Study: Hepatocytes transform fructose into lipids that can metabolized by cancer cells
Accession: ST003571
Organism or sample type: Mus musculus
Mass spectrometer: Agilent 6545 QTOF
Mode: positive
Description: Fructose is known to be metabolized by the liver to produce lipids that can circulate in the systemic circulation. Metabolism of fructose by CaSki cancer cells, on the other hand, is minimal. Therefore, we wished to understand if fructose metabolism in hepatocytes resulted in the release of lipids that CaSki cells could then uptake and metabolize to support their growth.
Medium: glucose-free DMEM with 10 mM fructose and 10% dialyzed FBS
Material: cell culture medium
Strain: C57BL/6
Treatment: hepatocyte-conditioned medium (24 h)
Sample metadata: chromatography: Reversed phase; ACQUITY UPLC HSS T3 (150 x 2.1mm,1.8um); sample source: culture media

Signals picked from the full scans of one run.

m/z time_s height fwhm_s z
665.6 1368 3.4e2 3 -
689.6 1369 4.1e2 5 -
279.2 1369 3.7e2 5 -
864.5 1369 2.9e2 7 -
1056.3 1372 6.5e2 4 1
693.6 1372 3.7e2 14 -
672.4 1372 2.6e2 4 -
1054.3 1373 6.4e2 4 1
440.4 1373 3.1e2 2 -
908.6 1375 2.9e2 9 -
812.6 1376 5.5e2 4 1
792.6 1376 3.4e2 10 -
672.4 1378 3.2e2 3 -
440.4 1379 3.0e2 7 -
367.3 1380 5.1e2 5 -
766.5 1383 3.6e2 2 -
663.5 1386 2.7e2 8 -
920.7 1387 4.5e2 2 -
908.6 1387 3.2e2 3 -
980.6 1387 3.0e2 3 -
526.4 1388 2.8e2 4 -
918.7 1389 3.9e2 14 -
990.9 1389 3.4e2 3 -
766.6 1390 3.0e2 5 -
1128.3 1390 5.4e2 4 1
369.4 1390 4.5e2 3 -
225.2 1390 3.7e2 5 -
487.4 1390 2.8e2 5 -
766.7 1391 5.5e2 3 1
371.2 1393 2.9e2 7 -
770.7 1393 3.9e2 6 -
792.6 1394 3.6e2 14 -
836.6 1394 2.8e2 4 -
705.6 1394 6.4e2 5 -
700.6 1394 5.7e2 5 -
805.5 1394 2.7e2 5 -
744.5 1396 2.7e2 12 -
515.4 1397 3.7e2 7 -
870.8 1397 2.9e2 3 -
901.7 1399 6.1e2 6 1
794.7 1399 4.3e2 8 -
795.7 1399 3.6e2 4 -
936.6 1399 3.6e2 16 -
663.5 1399 3.1e2 7 -
820.6 1399 4.2e2 5 -
672.4 1400 4.1e2 17 -
923.8 1400 3.3e2 3 -
526.4 1400 3.1e2 6 -
225.2 1401 3.2e2 5 -
825.7 1402 4.1e2 4 -
890.8 1402 3.4e2 7 -
864.6 1403 3.3e2 7 -
851.7 1403 4.7e2 6 1
821.7 1403 4.6e2 8 -
1202.3 1404 4.6e2 4 1
371.2 1404 2.9e2 6 -
916.8 1404 3.8e2 6 -
1229.3 1405 5.9e2 5 -
515.4 1405 5.1e2 5 -
820.7 1406 6.3e2 2 -
942.8 1406 6.0e2 6 1
836.6 1407 3.1e2 8 -
478.4 1408 4.9e2 24 -
440.4 1408 4.1e2 39 -
901.7 1408 3.9e2 4 -
903.7 1408 4.8e2 6 -
927.7 1409 6.5e2 5 1
992.9 1409 4.1e2 3 1
966.8 1409 2.6e2 2 -
899.8 1410 4.3e2 6 -
792.6 1410 3.6e2 8 -
722.5 1410 2.8e2 3 -
980.6 1412 3.5e2 4 -
528.5 1412 4.1e2 4 -
834.8 1413 3.9e2 6 -
482.4 1413 3.2e2 5 -
700.4 1413 3.5e2 2 -
227.0 1414 3.0e2 7 -
936.6 1415 3.5e2 15 -
1303.4 1416 5.4e2 4 -
1276.4 1416 3.5e2 3 -
1277.4 1416 5.1e2 4 1
529.4 1417 3.2e2 14 -
872.8 1417 4.1e2 4 -
903.7 1418 4.9e2 5 -
925.8 1418 4.6e2 6 -
968.8 1418 3.7e2 6 -
924.8 1419 4.8e2 16 -
849.7 1419 4.3e2 4 -
893.8 1421 4.3e2 4 -
716.6 1422 5.2e2 11 -
1055.9 1422 3.2e2 3 -
721.6 1422 2.9e2 3 -
908.6 1422 2.4e2 4 -
663.5 1423 2.3e2 4 -
932.9 1423 6.0e2 6 1
906.8 1423 3.7e2 7 -
515.4 1424 6.3e2 4 -
958.9 1424 5.7e2 5 1
672.4 1425 3.5e2 3 -
902.8 1425 3.3e2 3 -
1377.4 1426 5.7e2 4 1
905.8 1426 4.1e2 6 -
864.5 1426 2.8e2 6 -
1351.4 1426 4.0e2 3 -
515.4 1427 6.1e2 2 -
971.9 1427 3.9e2 3 -
810.7 1427 2.8e2 3 -
970.9 1427 3.7e2 4 -
482.4 1428 3.5e2 7 -
663.5 1428 3.0e2 4 -
515.4 1429 6.6e2 2 1
810.7 1429 3.2e2 2 -
836.7 1429 4.4e2 3 1
980.6 1429 2.7e2 5 -
906.8 1430 3.1e2 2 -
836.8 1431 6.4e2 3 1
862.8 1431 4.2e2 4 1
926.8 1431 3.1e2 4 -
952.6 1431 2.8e2 3 -
656.4 1431 3.2e2 3 -
482.4 1433 2.8e2 3 -
672.4 1434 2.8e2 8 -
1452.4 1435 4.8e2 4 1
371.2 1435 3.6e2 7 -
1451.4 1435 3.3e2 4 -
515.4 1436 6.7e2 6 -
908.6 1437 2.5e2 6 -
688.6 1439 6.2e2 4 -
894.8 1439 6.0e2 4 1
952.6 1439 2.8e2 3 -
829.7 1440 3.4e2 2 -
722.5 1440 3.1e2 6 -
438.4 1440 2.6e2 3 -
960.9 1441 6.3e2 5 1
744.5 1441 2.8e2 6 -
907.8 1442 4.1e2 2 -
1528.4 1442 3.7e2 4 -
788.5 1442 2.7e2 3 -
1526.4 1443 3.6e2 4 1
832.5 1444 3.0e2 3 -
482.4 1446 4.3e2 21 -
516.4 1447 4.7e2 33 -
864.6 1448 3.5e2 10 -
908.5 1449 3.2e2 5 -
663.5 1449 3.5e2 2 -
832.5 1449 2.9e2 3 -
722.5 1449 2.8e2 3 -
1600.4 1450 2.9e2 3 1
805.5 1450 2.7e2 2 -
371.2 1451 3.8e2 7 -
788.5 1451 2.8e2 4 -
664.6 1453 3.9e2 4 -
526.4 1453 2.9e2 6 -
371.2 1455 4.1e2 5 -
722.5 1456 2.9e2 6 -
852.8 1456 6.3e2 5 1
711.5 1456 3.3e2 5 -
673.6 1456 3.2e2 4 -
988.9 1456 2.9e2 2 -
962.9 1457 4.1e2 3 -
922.9 1457 6.2e2 4 1
717.6 1457 4.4e2 6 -
716.6 1457 3.7e2 7 -
864.5 1460 3.1e2 3 -
529.4 1460 6.2e2 35 -
952.6 1460 3.3e2 9 -
836.6 1465 3.0e2 2 -
239.2 1465 4.5e2 24 -
980.6 1466 3.0e2 2 -
473.4 1466 2.5e2 3 -
820.5 1467 2.6e2 5 -
766.5 1467 2.5e2 4 -
1268.1 1468 4.1e2 4 1
438.4 1468 3.1e2 6 -
744.5 1469 2.7e2 5 -
227.2 1469 3.6e2 9 -
1294.1 1470 4.0e2 4 1
672.4 1470 4.6e2 19 -
908.6 1470 2.9e2 7 -
1320.2 1471 3.3e2 2 1
805.5 1471 2.5e2 3 -
880.8 1472 2.5e2 4 -
906.8 1472 4.6e2 3 1
697.6 1472 4.2e2 3 -
977.9 1473 2.4e2 3 -
473.4 1476 2.9e2 5 -
836.6 1476 2.7e2 10 -
440.4 1477 5.4e2 115 -
529.4 1477 5.4e2 5 -
672.4 1477 4.5e2 12 -
820.5 1477 3.0e2 5 -
722.5 1477 2.9e2 9 -
239.2 1478 5.7e2 13 -
700.4 1478 3.2e2 16 -
656.4 1480 3.0e2 3 -
488.4 1481 2.7e2 4 -
849.5 1482 2.7e2 6 -
473.4 1484 3.8e2 6 -
820.5 1484 3.2e2 11 -
239.2 1484 4.3e2 4 -
678.5 1485 3.3e2 12 -
788.5 1486 3.0e2 7 -
257.3 1487 3.1e2 4 -
478.4 1488 5.3e2 118 -
239.2 1488 4.0e2 4 -
257.3 1488 3.2e2 2 -
438.4 1488 3.1e2 6 -
849.5 1488 2.9e2 3 -
695.6 1489 4.4e2 4 -
663.5 1489 3.5e2 5 -
634.5 1489 3.9e2 7 -
386.4 1490 3.7e2 4 -
980.6 1490 3.1e2 2 -
661.5 1490 3.1e2 7 -
893.5 1490 2.8e2 8 -
744.5 1491 3.2e2 6 -
526.4 1491 2.8e2 8 -
1272.2 1492 6.5e2 3 1
805.5 1492 2.5e2 2 -
239.2 1493 5.6e2 5 -
788.5 1495 4.0e2 2 -
656.4 1495 3.2e2 9 -
239.2 1497 5.2e2 3 -
530.4 1497 2.8e2 3 -
722.5 1498 3.2e2 4 -
788.5 1500 3.2e2 4 -
678.5 1500 3.5e2 6 -
864.5 1502 3.8e2 52 -
880.6 1503 2.5e2 4 -
257.3 1503 3.3e2 4 -
952.6 1504 2.8e2 4 -
862.9 1505 6.6e2 5 1
656.4 1505 3.4e2 4 -
805.5 1506 3.2e2 20 -
766.5 1506 3.2e2 26 -
908.6 1506 3.5e2 37 -
672.4 1507 4.5e2 43 -
628.4 1507 3.2e2 7 -
849.5 1509 3.1e2 11 -
656.4 1509 3.2e2 2 -
239.2 1511 5.3e2 7 -
612.4 1511 3.4e2 3 -
936.6 1512 4.5e2 103 -
820.5 1512 3.8e2 6 -
880.6 1513 3.6e2 8 -
744.5 1514 4.3e2 20 -
788.5 1515 4.4e2 14 -
722.5 1515 3.3e2 20 -
1122.9 1516 4.9e2 4 1
678.5 1516 4.1e2 15 -
239.2 1518 5.3e2 3 -
473.4 1520 5.1e2 125 -
836.6 1520 4.3e2 35 -
744.5 1520 3.5e2 9 -
880.6 1520 3.0e2 5 -
820.5 1521 3.0e2 8 -
700.4 1522 4.2e2 18 -
239.2 1524 5.8e2 16 -
788.5 1524 3.1e2 4 -
634.5 1524 3.7e2 16 -
678.5 1525 3.6e2 7 -
656.4 1525 3.1e2 3 -
482.4 1526 4.3e2 35 -
722.5 1526 2.9e2 5 -
766.5 1527 3.7e2 3 -
700.4 1529 3.4e2 5 -
438.4 1530 3.0e2 5 -
836.6 1530 2.8e2 5 -
893.5 1531 3.2e2 30 -
908.6 1532 3.6e2 17 -
952.6 1532 2.9e2 9 -
766.5 1534 3.1e2 3 -
700.4 1536 3.1e2 5 -
980.6 1537 3.3e2 8 -
656.4 1537 2.9e2 5 -
864.5 1538 3.6e2 6 -
672.4 1538 3.4e2 8 -
908.6 1540 3.3e2 5 -
488.4 1540 4.5e2 79 -
678.5 1543 3.6e2 9 -
849.5 1543 3.1e2 9 -
700.4 1543 3.3e2 16 -
661.5 1545 2.7e2 6 -
257.2 1545 3.0e2 5 -
672.4 1546 4.3e2 17 -
805.5 1546 3.4e2 10 -
952.6 1547 3.6e2 12 -
832.5 1547 3.1e2 6 -
908.6 1548 3.2e2 5 -
820.5 1548 3.4e2 7 -
722.5 1550 3.3e2 23 -
836.6 1552 3.4e2 18 -
832.5 1553 3.7e2 3 -
744.5 1554 3.3e2 35 -
864.5 1554 2.9e2 9 -
849.5 1556 3.0e2 3 -
761.5 1557 2.6e2 4 -
766.5 1559 3.3e2 8 -
952.6 1559 2.5e2 5 -
678.5 1560 3.6e2 10 -
656.4 1563 3.1e2 4 -
700.4 1563 2.6e2 5 -
672.4 1569 3.4e2 7 -
980.6 1570 3.4e2 8 -
836.6 1571 3.3e2 5 -
805.5 1571 2.9e2 4 -
836.6 1576 2.8e2 8 -
482.4 1576 4.3e2 11 -
1024.6 1578 2.7e2 4 -
820.5 1578 3.4e2 6 -
980.6 1584 3.3e2 5 -
570.5 1584 2.9e2 5 -
952.6 1584 3.3e2 4 -
700.4 1585 3.0e2 8 -
526.4 1586 3.2e2 7 -
678.5 1587 2.6e2 4 -
836.6 1587 3.1e2 13 -
440.4 1588 4.6e2 53 -
284.3 1589 4.4e2 36 -
482.4 1589 3.8e2 12 -
744.5 1591 4.5e2 24 -
700.4 1592 2.9e2 12 -
766.5 1593 2.8e2 4 -
908.6 1597 3.3e2 6 -
722.5 1598 4.6e2 4 -
766.5 1598 3.0e2 6 -
820.5 1599 3.6e2 5 -
952.6 1599 2.7e2 9 -
672.4 1600 4.2e2 32 -
488.4 1600 3.6e2 19 -
526.4 1601 3.8e2 7 -
656.4 1601 2.7e2 6 -
810.6 1601 2.3e2 3 -
788.5 1602 2.6e2 4 -
980.6 1602 3.3e2 9 -
832.5 1602 2.8e2 6 -
239.2 1605 6.1e2 4 -
908.6 1605 3.1e2 6 -
722.5 1605 2.5e2 4 -
836.6 1606 3.8e2 7 -
744.5 1607 3.5e2 12 -
722.5 1609 3.2e2 4 -
241.2 1610 3.8e2 4 -
678.5 1610 3.3e2 13 -
788.5 1610 2.9e2 8 -
239.2 1612 5.8e2 9 -
656.4 1612 2.9e2 3 -
488.4 1613 3.5e2 3 -
880.6 1615 3.5e2 6 -
